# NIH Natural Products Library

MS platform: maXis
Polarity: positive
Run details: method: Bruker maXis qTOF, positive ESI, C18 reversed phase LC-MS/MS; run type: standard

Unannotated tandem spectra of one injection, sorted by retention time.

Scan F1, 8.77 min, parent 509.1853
122.102 (51), 172.117 (45), 224.891 (42), 278.187 (27), 289.273 (49), 300.010 (33), 346.202 (38), 358.143 (38), 371.172 (39), 383.277 (27), 383.877 (32), 396.216 (33), 397.219 (31), 397.266 (37), 403.331 (38), 438.300 (29), 439.263 (34), 448.729 (34), 467.316 (33), 487.339 (12), 505.336 (28), 506.333 (33), 507.221 (30), 507.345 (100), 507.427 (43)

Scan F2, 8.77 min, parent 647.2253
122.093 (42), 129.993 (42), 138.986 (44), 139.008 (45), 141.052 (39), 158.970 (38), 159.113 (34), 184.892 (47), 208.962 (45), 217.048 (36), 226.950 (42), 265.962 (39), 288.134 (39), 309.096 (34), 329.749 (41), 372.151 (35), 391.299 (38), 457.349 (48), 461.282 (40), 501.353 (38), 535.319 (97), 536.314 (35), 593.690 (41), 620.676 (37), 643.412 (42), 644.906 (35), 645.482 (100), 645.594 (38)

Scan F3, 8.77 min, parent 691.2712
144.010 (23), 186.879 (23), 211.062 (23), 226.952 (39), 265.985 (22), 318.165 (23), 323.097 (22), 349.190 (25), 353.126 (24), 393.179 (27), 409.186 (24), 411.203 (23), 465.250 (25), 467.254 (37), 473.190 (23), 494.243 (23), 572.501 (24), 577.364 (37), 578.373 (41), 579.386 (46), 579.595 (25), 580.398 (33), 580.438 (24), 581.404 (22), 648.374 (22), 680.554 (28), 687.431 (29), 689.499 (100)

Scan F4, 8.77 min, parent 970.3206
107.969 (56), 149.052 (53), 184.111 (54), 265.966 (60), 268.174 (70), 291.145 (54), 305.098 (81), 326.187 (55), 328.211 (56), 336.160 (53), 362.923 (70), 363.925 (55), 373.183 (72), 382.160 (69), 388.720 (57), 400.179 (100), 418.178 (100), 423.113 (63), 447.894 (54), 468.151 (56), 507.131 (57), 528.324 (64), 715.426 (69), 845.617 (57), 858.510 (69), 910.628 (69), 911.667 (64), 967.710 (58)

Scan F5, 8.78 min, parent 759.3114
124.071 (19), 135.011 (18), 158.966 (29), 209.083 (17), 226.948 (24), 265.975 (27), 311.078 (20), 320.152 (22), 391.200 (18), 405.194 (24), 502.026 (20), 517.289 (18), 535.312 (62), 536.331 (27), 553.391 (20), 556.025 (22), 557.378 (22), 629.458 (18), 647.451 (100), 648.451 (76), 686.710 (20), 691.513 (24), 697.524 (19), 745.784 (18), 753.954 (21), 756.522 (32), 757.040 (19), 757.538 (79)

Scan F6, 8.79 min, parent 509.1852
135.003 (66), 143.063 (61), 200.107 (92), 232.102 (56), 258.860 (77), 285.948 (47), 305.165 (38), 306.247 (61), 318.790 (24), 356.190 (28), 371.159 (61), 372.160 (45), 374.167 (41), 379.077 (51), 382.417 (41), 389.168 (42), 397.242 (27), 398.731 (48), 438.217 (54), 451.388 (51), 462.278 (68), 469.319 (41), 472.086 (49), 479.240 (49), 503.481 (27), 506.329 (100), 506.370 (45), 507.340 (56)

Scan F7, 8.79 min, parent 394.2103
106.062 (9), 107.969 (11), 119.072 (11), 132.080 (14), 134.097 (100), 135.100 (30), 136.929 (9), 158.958 (9), 159.106 (11), 174.086 (9), 174.123 (10), 190.158 (9), 194.080 (10), 250.167 (10), 251.159 (11), 254.200 (9), 259.898 (11), 282.212 (10), 294.154 (10), 313.198 (10), 322.249 (16), 323.257 (18), 324.263 (9), 328.666 (17), 335.827 (9), 336.276 (16), 342.870 (11), 355.248 (14)

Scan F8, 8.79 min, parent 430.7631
115.052 (18), 158.963 (18), 184.881 (12), 189.119 (14), 212.110 (18), 226.949 (17), 242.790 (2), 265.969 (18), 275.749 (2), 311.291 (100), 312.299 (20), 314.191 (14), 326.976 (10), 368.354 (18), 385.216 (10), 388.755 (6), 428.299 (15)

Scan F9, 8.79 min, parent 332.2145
129.986 (37), 130.168 (22), 240.265 (100), 240.293 (37), 241.275 (40), 259.228 (33), 271.132 (30), 275.148 (34), 281.109 (33), 289.175 (36), 295.764 (56), 302.272 (42), 305.099 (27), 315.176 (22), 330.212 (24), 332.210 (40)

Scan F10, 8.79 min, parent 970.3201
226.948 (48), 290.195 (34), 292.226 (30), 304.300 (34), 320.152 (33), 324.114 (29), 327.170 (30), 347.155 (29), 351.114 (38), 354.166 (42), 355.174 (72), 356.269 (29), 362.930 (63), 372.177 (100), 390.181 (36), 400.176 (32), 406.254 (30), 418.194 (50), 531.279 (33), 715.455 (39), 738.497 (36), 799.513 (32), 853.599 (30), 858.524 (43), 900.656 (30), 910.633 (54), 911.629 (47), 947.474 (32)

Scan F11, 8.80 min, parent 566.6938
125.060 (18), 129.988 (25), 154.058 (15), 158.963 (34), 159.971 (21), 165.058 (22), 184.887 (15), 226.952 (54), 227.949 (15), 291.879 (17), 297.290 (17), 311.283 (21), 315.335 (20), 319.227 (20), 357.183 (17), 365.365 (19), 371.194 (14), 371.251 (18), 447.225 (15), 506.867 (19), 532.357 (23), 532.863 (25), 562.648 (14), 563.314 (14), 563.375 (100), 563.479 (14), 563.871 (18), 564.373 (54)

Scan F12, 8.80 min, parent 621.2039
107.966 (45), 178.085 (42), 197.973 (36), 226.956 (38), 239.092 (40), 240.953 (48), 265.979 (43), 282.275 (48), 283.246 (41), 311.283 (37), 312.303 (51), 335.047 (41), 340.350 (36), 341.346 (36), 358.362 (43), 419.441 (35), 433.211 (48), 500.052 (40), 504.347 (39), 507.320 (45), 553.376 (41), 561.346 (47), 561.440 (44), 564.302 (48), 614.178 (39), 618.458 (72), 619.423 (100), 619.628 (42)

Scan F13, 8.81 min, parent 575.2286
141.052 (55), 158.955 (52), 179.058 (55), 207.019 (45), 226.952 (58), 236.985 (55), 243.078 (58), 255.041 (47), 278.227 (51), 311.010 (53), 329.244 (51), 351.177 (51), 352.138 (60), 376.207 (45), 413.410 (60), 423.212 (44), 445.535 (61), 463.299 (94), 464.304 (100), 465.296 (65), 466.718 (58), 475.817 (60), 509.353 (44), 550.217 (45), 571.591 (48), 572.825 (49), 573.440 (81), 573.554 (47)

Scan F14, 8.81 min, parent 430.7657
101.888 (34), 144.936 (42), 149.055 (60), 150.092 (64), 156.135 (32), 158.963 (56), 160.964 (44), 171.906 (6), 210.037 (38), 226.944 (58), 231.000 (52), 254.066 (43), 260.258 (30), 269.006 (55), 286.767 (60), 297.129 (30), 309.275 (32), 310.235 (56), 311.298 (100), 312.313 (56), 312.964 (12), 329.146 (47), 392.024 (42), 399.121 (6), 413.167 (32), 429.219 (29)

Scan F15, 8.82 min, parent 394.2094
134.096 (100), 135.098 (42), 158.966 (41), 222.222 (37), 223.134 (35), 226.952 (34), 250.161 (59), 254.987 (46), 322.249 (53), 323.247 (37), 326.293 (34), 334.206 (52), 349.153 (36), 364.206 (25), 366.161 (41), 375.162 (36), 391.248 (22)

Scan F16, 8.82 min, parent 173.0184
102.883 (33), 115.057 (90), 130.066 (9), 132.078 (16), 143.056 (37), 144.082 (32), 147.101 (39), 155.065 (36), 156.079 (100), 158.076 (39), 158.098 (42), 159.091 (81), 160.093 (49), 171.108 (42)

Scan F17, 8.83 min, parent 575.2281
117.059 (34), 130.154 (44), 155.053 (41), 191.128 (43), 196.107 (50), 233.265 (61), 258.031 (35), 272.250 (37), 285.804 (36), 301.212 (55), 313.922 (42), 351.175 (92), 353.184 (44), 371.984 (36), 377.227 (35), 415.297 (45), 459.748 (60), 463.296 (83), 464.302 (98), 464.791 (36), 509.348 (36), 514.003 (38), 518.117 (38), 540.353 (36), 561.652 (58), 573.331 (45), 573.401 (61), 573.432 (100)

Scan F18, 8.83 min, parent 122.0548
103.961 (31), 105.054 (30), 106.046 (41), 106.062 (100), 107.074 (87)

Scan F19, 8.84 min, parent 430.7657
158.963 (100), 182.895 (26), 197.973 (20), 226.952 (36), 235.214 (34), 275.122 (40), 281.032 (21), 307.181 (34), 309.267 (24), 311.293 (58), 312.304 (41), 313.285 (28), 314.296 (11), 321.136 (18), 423.711 (23), 426.658 (23)

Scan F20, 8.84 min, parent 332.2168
129.993 (47), 155.817 (5), 179.077 (32), 240.269 (100), 300.134 (36), 328.197 (22)

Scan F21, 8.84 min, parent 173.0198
115.061 (14), 129.062 (53), 132.084 (55), 144.091 (54), 145.077 (100), 146.083 (34), 155.052 (46), 155.983 (24), 156.080 (55), 157.082 (39), 158.091 (57), 159.089 (52), 159.111 (26), 160.099 (70), 170.097 (36)

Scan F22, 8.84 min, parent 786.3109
158.962 (41), 172.214 (19), 187.075 (37), 189.092 (45), 207.102 (60), 215.072 (27), 217.087 (40), 226.950 (58), 233.080 (72), 235.092 (26), 251.089 (35), 261.078 (25), 279.085 (100), 297.093 (46), 393.153 (34), 438.279 (18), 505.269 (48), 506.271 (23), 617.403 (50), 618.405 (41), 660.547 (23), 674.467 (26), 695.694 (19), 729.529 (62), 730.530 (55), 783.188 (25), 784.190 (23), 784.567 (48)

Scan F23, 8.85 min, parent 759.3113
129.987 (13), 174.938 (7), 217.098 (9), 243.957 (8), 256.129 (7), 376.701 (7), 405.193 (11), 423.206 (16), 424.199 (11), 425.209 (7), 470.786 (8), 500.462 (7), 501.375 (8), 517.314 (17), 535.321 (43), 536.327 (25), 537.236 (7), 537.331 (11), 584.314 (8), 585.417 (7), 618.907 (7), 647.448 (100), 648.450 (48), 685.527 (7), 689.482 (7), 696.918 (7), 756.529 (9), 757.545 (47)

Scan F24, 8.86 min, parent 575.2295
106.953 (19), 128.949 (22), 158.960 (20), 226.946 (19), 252.872 (19), 300.707 (17), 312.120 (19), 321.215 (19), 351.176 (30), 380.803 (17), 390.166 (16), 391.421 (17), 396.315 (18), 399.459 (17), 429.326 (21), 430.279 (24), 430.952 (18), 463.304 (100), 464.297 (78), 509.361 (17), 516.501 (18), 529.931 (19), 539.425 (19), 540.350 (18), 546.404 (22), 573.403 (23), 573.419 (34), 573.437 (37)

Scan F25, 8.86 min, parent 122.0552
106.065 (74), 107.021 (10), 107.074 (100), 108.078 (16), 109.103 (2), 120.087 (17)

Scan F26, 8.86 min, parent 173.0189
101.992 (45), 102.963 (38), 115.057 (37), 116.059 (65), 116.159 (27), 118.067 (42), 119.071 (29), 142.065 (22), 145.073 (35), 146.090 (46), 154.066 (45), 155.077 (41), 156.060 (43), 156.081 (32), 158.088 (30), 158.970 (30), 159.088 (100), 159.104 (76), 160.101 (42)

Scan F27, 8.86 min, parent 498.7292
121.011 (72), 134.922 (67), 135.079 (28), 140.077 (72), 156.145 (74), 158.960 (74), 169.980 (56), 177.088 (74), 198.153 (71), 226.956 (100), 227.955 (67), 231.000 (36), 231.085 (48), 233.095 (77), 239.933 (51), 240.902 (74), 352.108 (46), 354.094 (51), 357.213 (71), 371.167 (80), 381.254 (49), 393.207 (49), 431.866 (28), 455.321 (79), 457.353 (61), 490.988 (30), 496.316 (79), 496.826 (80)

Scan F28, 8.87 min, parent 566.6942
123.043 (21), 137.141 (18), 158.965 (51), 159.963 (21), 173.082 (22), 179.152 (25), 184.884 (17), 226.948 (54), 227.955 (16), 267.051 (16), 282.285 (12), 371.167 (18), 381.262 (20), 385.251 (21), 395.206 (22), 400.323 (14), 413.329 (15), 435.443 (16), 487.339 (17), 499.376 (13), 533.336 (17), 538.478 (18), 562.861 (22), 563.374 (50), 563.486 (23), 564.380 (100), 564.486 (17), 564.638 (13)

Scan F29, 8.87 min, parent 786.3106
122.098 (28), 155.956 (27), 158.962 (32), 187.072 (31), 189.090 (62), 204.193 (26), 205.086 (30), 207.102 (53), 217.084 (31), 226.948 (47), 233.078 (36), 235.095 (72), 243.058 (34), 251.089 (28), 261.075 (93), 279.087 (100), 297.100 (59), 393.154 (33), 450.207 (26), 505.281 (85), 506.293 (30), 562.324 (27), 617.395 (87), 618.392 (34), 677.413 (26), 729.523 (61), 783.183 (32), 784.553 (32)

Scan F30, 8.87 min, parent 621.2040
123.038 (57), 142.065 (67), 173.085 (100), 174.999 (76), 175.959 (73), 197.968 (63), 209.114 (68), 219.097 (67), 226.943 (73), 242.015 (90), 281.296 (59), 282.078 (71), 293.176 (67), 297.283 (63), 309.331 (62), 345.096 (78), 358.377 (57), 410.150 (60), 439.347 (56), 485.451 (57), 494.314 (56), 509.317 (68), 556.457 (65), 584.887 (84), 609.919 (65), 617.443 (59), 619.403 (84), 619.618 (59)

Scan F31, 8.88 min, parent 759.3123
103.002 (9), 129.985 (7), 158.966 (13), 214.972 (8), 216.103 (7), 218.912 (8), 253.069 (8), 311.075 (11), 391.276 (7), 405.189 (8), 406.186 (7), 423.201 (25), 424.198 (19), 444.901 (7), 517.310 (15), 535.320 (50), 536.327 (22), 537.332 (8), 647.357 (7), 647.451 (100), 648.448 (37), 649.451 (14), 667.936 (7), 669.943 (7), 689.510 (12), 715.399 (7), 728.493 (8), 757.547 (38)

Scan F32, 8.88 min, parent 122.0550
106.064 (100), 107.072 (98), 108.076 (26)

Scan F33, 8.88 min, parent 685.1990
117.916 (55), 158.962 (61), 171.057 (60), 207.034 (83), 207.056 (57), 275.083 (60), 297.272 (100), 298.276 (65), 324.993 (56), 337.852 (56), 360.876 (60), 376.795 (55), 380.307 (65), 427.354 (59), 496.264 (57), 505.789 (68), 533.406 (56), 537.187 (56), 599.895 (76), 603.190 (61), 617.726 (55), 634.088 (61), 651.775 (67), 661.399 (67), 682.987 (69), 683.408 (67), 683.443 (85), 683.596 (61)

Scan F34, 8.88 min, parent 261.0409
127.015 (79), 133.965 (79), 170.092 (100), 219.103 (79), 231.073 (92), 245.084 (62), 246.116 (100), 248.135 (70), 258.128 (85), 259.114 (79), 259.152 (87)

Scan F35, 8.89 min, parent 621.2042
118.925 (49), 121.009 (58), 129.986 (100), 151.037 (64), 160.962 (50), 173.075 (45), 175.073 (44), 195.993 (51), 226.953 (51), 240.967 (49), 242.952 (72), 243.942 (51), 275.254 (73), 277.127 (49), 315.148 (51), 354.897 (68), 360.214 (59), 371.172 (45), 376.320 (67), 427.996 (50), 449.291 (56), 474.365 (55), 487.406 (55), 521.077 (72), 523.219 (47), 576.887 (67), 618.457 (59), 619.407 (49)

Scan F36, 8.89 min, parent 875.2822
130.834 (56), 157.099 (55), 159.084 (55), 172.116 (56), 211.129 (57), 217.102 (90), 219.920 (58), 221.073 (57), 221.976 (53), 226.949 (100), 233.266 (59), 255.735 (57), 259.098 (93), 265.963 (84), 287.099 (99), 288.091 (51), 307.207 (59), 320.200 (67), 323.114 (86), 324.120 (88), 426.363 (57), 432.930 (57), 448.270 (64), 809.562 (52), 872.698 (61), 873.616 (63), 873.636 (64), 873.655 (76)

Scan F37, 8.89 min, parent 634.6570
130.005 (21), 158.964 (100), 192.938 (24), 224.936 (16), 226.951 (35), 250.069 (17), 255.048 (19), 283.256 (24), 295.081 (23), 297.201 (18), 310.312 (16), 334.276 (26), 347.185 (20), 389.224 (17), 419.254 (17), 439.173 (16), 459.003 (17), 483.389 (15), 505.265 (17), 520.346 (17), 552.330 (27), 563.377 (16), 570.327 (19), 577.069 (18), 599.871 (20), 604.349 (23), 631.419 (20), 634.659 (20)

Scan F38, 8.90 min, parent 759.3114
150.937 (9), 158.967 (12), 226.954 (17), 233.047 (9), 236.062 (9), 267.013 (9), 270.966 (9), 273.132 (8), 293.051 (9), 293.074 (9), 311.080 (9), 368.252 (9), 405.185 (17), 406.185 (9), 407.194 (11), 418.937 (9), 423.198 (42), 424.197 (15), 517.317 (13), 534.975 (9), 535.327 (100), 536.329 (47), 647.449 (78), 648.451 (24), 649.450 (12), 693.090 (9), 756.527 (10), 757.525 (32)

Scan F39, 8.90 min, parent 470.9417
99.075 (8), 116.054 (78), 117.057 (12), 118.052 (11), 119.985 (11), 123.914 (8), 128.142 (11), 162.047 (8), 172.115 (100), 173.127 (19), 174.153 (9), 184.893 (13), 217.839 (9), 221.967 (10), 236.049 (12), 245.050 (9), 268.025 (10), 269.017 (10), 270.030 (8), 286.040 (8), 294.111 (10), 318.010 (10), 327.960 (11), 451.301 (9), 466.909 (11), 469.247 (10), 469.281 (15), 469.363 (8)

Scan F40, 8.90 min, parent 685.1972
123.943 (50), 184.893 (69), 185.185 (63), 199.138 (54), 226.048 (50), 226.950 (83), 274.882 (60), 281.050 (56), 286.128 (50), 287.976 (61), 297.273 (51), 349.228 (64), 380.412 (63), 403.248 (67), 438.952 (54), 478.362 (51), 480.951 (54), 515.373 (54), 542.362 (56), 577.376 (71), 584.364 (56), 622.658 (100), 644.479 (54), 650.933 (53), 671.444 (81), 680.068 (53), 682.424 (54), 683.433 (61)

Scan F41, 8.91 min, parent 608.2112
145.178 (34), 158.964 (55), 192.145 (34), 200.958 (33), 252.876 (39), 272.077 (40), 281.110 (33), 300.029 (36), 301.032 (47), 315.071 (34), 317.059 (100), 327.344 (35), 333.063 (59), 334.079 (49), 335.067 (77), 335.187 (41), 336.074 (35), 403.196 (34), 430.355 (39), 467.175 (38), 523.206 (49), 564.269 (85), 565.275 (84), 566.251 (41), 567.267 (47), 567.316 (36), 590.621 (37), 605.428 (59)

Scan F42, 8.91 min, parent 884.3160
116.116 (41), 129.989 (44), 158.966 (40), 217.112 (100), 226.950 (79), 266.142 (47), 274.183 (46), 309.279 (56), 328.153 (41), 362.926 (46), 369.873 (46), 370.700 (51), 374.164 (66), 391.280 (45), 392.171 (66), 442.391 (41), 600.333 (52), 601.364 (44), 663.396 (62), 701.468 (47), 712.464 (54), 772.519 (50), 775.526 (48), 790.552 (43), 800.978 (46), 824.623 (66), 825.597 (41), 882.607 (87)

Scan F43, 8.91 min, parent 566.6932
122.100 (17), 158.936 (21), 158.963 (89), 173.148 (22), 176.115 (16), 220.106 (16), 226.950 (74), 257.036 (17), 281.284 (17), 282.289 (18), 283.267 (14), 297.280 (21), 315.053 (16), 318.017 (19), 337.099 (18), 369.234 (19), 398.109 (13), 421.250 (17), 457.325 (14), 471.349 (21), 485.317 (18), 495.330 (14), 501.252 (23), 532.364 (16), 533.324 (25), 563.376 (100), 563.897 (26), 564.380 (43)

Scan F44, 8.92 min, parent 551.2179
121.104 (60), 123.145 (51), 128.954 (95), 129.982 (62), 155.135 (95), 181.049 (56), 183.855 (80), 198.128 (53), 214.103 (75), 242.840 (69), 281.160 (67), 298.351 (62), 299.343 (89), 329.017 (91), 336.237 (58), 357.150 (67), 370.225 (84), 395.247 (100), 441.157 (49), 476.345 (62), 479.185 (47), 481.275 (55), 505.355 (89), 509.381 (84), 548.297 (80), 548.382 (75), 549.271 (55), 549.322 (49)

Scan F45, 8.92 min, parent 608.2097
120.992 (25), 122.957 (25), 158.967 (37), 203.069 (28), 278.324 (26), 283.261 (40), 293.139 (27), 299.018 (25), 315.060 (48), 317.054 (94), 331.144 (27), 333.066 (58), 334.072 (28), 335.073 (69), 336.068 (42), 350.829 (33), 355.073 (25), 418.126 (29), 564.271 (51), 565.263 (100), 574.357 (27), 576.820 (30), 579.515 (25), 589.407 (36), 605.421 (32), 605.884 (29), 606.380 (42), 606.503 (31)

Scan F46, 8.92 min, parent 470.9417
116.052 (47), 118.044 (14), 121.999 (14), 129.990 (13), 158.968 (17), 172.116 (100), 173.117 (30), 199.174 (14), 224.936 (16), 234.038 (13), 236.123 (17), 252.047 (20), 272.987 (11), 284.013 (14), 294.043 (8), 311.295 (13), 322.079 (13), 329.172 (11), 341.263 (8), 361.148 (8), 386.206 (16), 387.189 (14), 443.186 (12), 458.270 (13), 465.417 (11), 468.371 (12), 469.323 (26), 469.379 (12)

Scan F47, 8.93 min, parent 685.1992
108.958 (42), 147.065 (39), 150.046 (40), 158.973 (49), 168.947 (47), 216.924 (37), 239.083 (38), 243.942 (43), 276.077 (40), 283.354 (44), 306.952 (44), 367.908 (38), 397.216 (44), 400.889 (38), 442.248 (38), 449.915 (44), 465.228 (47), 465.268 (44), 477.722 (41), 517.381 (48), 577.916 (43), 584.739 (48), 598.405 (49), 614.332 (39), 621.432 (44), 682.544 (39), 682.967 (43), 683.429 (100)

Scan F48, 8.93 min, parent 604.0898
129.988 (19), 191.141 (42), 196.995 (19), 226.955 (46), 227.085 (18), 249.145 (21), 251.839 (19), 265.964 (40), 271.071 (31), 299.024 (38), 301.022 (49), 315.061 (78), 317.032 (20), 317.060 (35), 318.064 (28), 333.068 (100), 334.073 (24), 335.061 (65), 336.069 (39), 379.884 (26), 449.130 (31), 505.213 (22), 507.208 (19), 546.448 (18), 563.273 (89), 564.267 (31), 565.268 (53), 566.269 (25)

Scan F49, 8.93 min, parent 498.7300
147.932 (22), 158.962 (100), 159.121 (18), 172.115 (50), 223.101 (49), 226.949 (52), 275.955 (43), 298.991 (28), 341.921 (49), 347.174 (33), 390.241 (47), 406.231 (26), 455.344 (52), 482.471 (17), 484.449 (21), 496.335 (14), 496.823 (47), 497.209 (41)

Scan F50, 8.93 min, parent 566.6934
97.918 (19), 129.987 (16), 130.034 (31), 142.130 (26), 156.945 (19), 158.964 (100), 160.967 (20), 173.075 (27), 181.043 (27), 205.108 (18), 226.948 (75), 228.951 (22), 267.081 (18), 282.283 (25), 283.290 (18), 290.192 (28), 297.977 (18), 310.312 (23), 311.291 (16), 327.207 (26), 335.048 (18), 386.194 (23), 386.973 (31), 469.324 (17), 532.864 (23), 561.498 (20), 563.373 (59), 564.387 (86)

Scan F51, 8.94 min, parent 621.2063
107.971 (36), 125.129 (35), 156.066 (39), 156.927 (44), 167.138 (39), 174.939 (44), 200.170 (39), 226.952 (47), 237.111 (33), 273.076 (40), 284.824 (36), 287.112 (44), 315.065 (76), 333.068 (83), 335.070 (44), 336.073 (34), 372.238 (34), 384.850 (32), 521.227 (41), 523.231 (100), 524.234 (35), 526.406 (54), 551.423 (34), 578.303 (33), 617.800 (40), 618.300 (46), 618.425 (42), 619.409 (91)
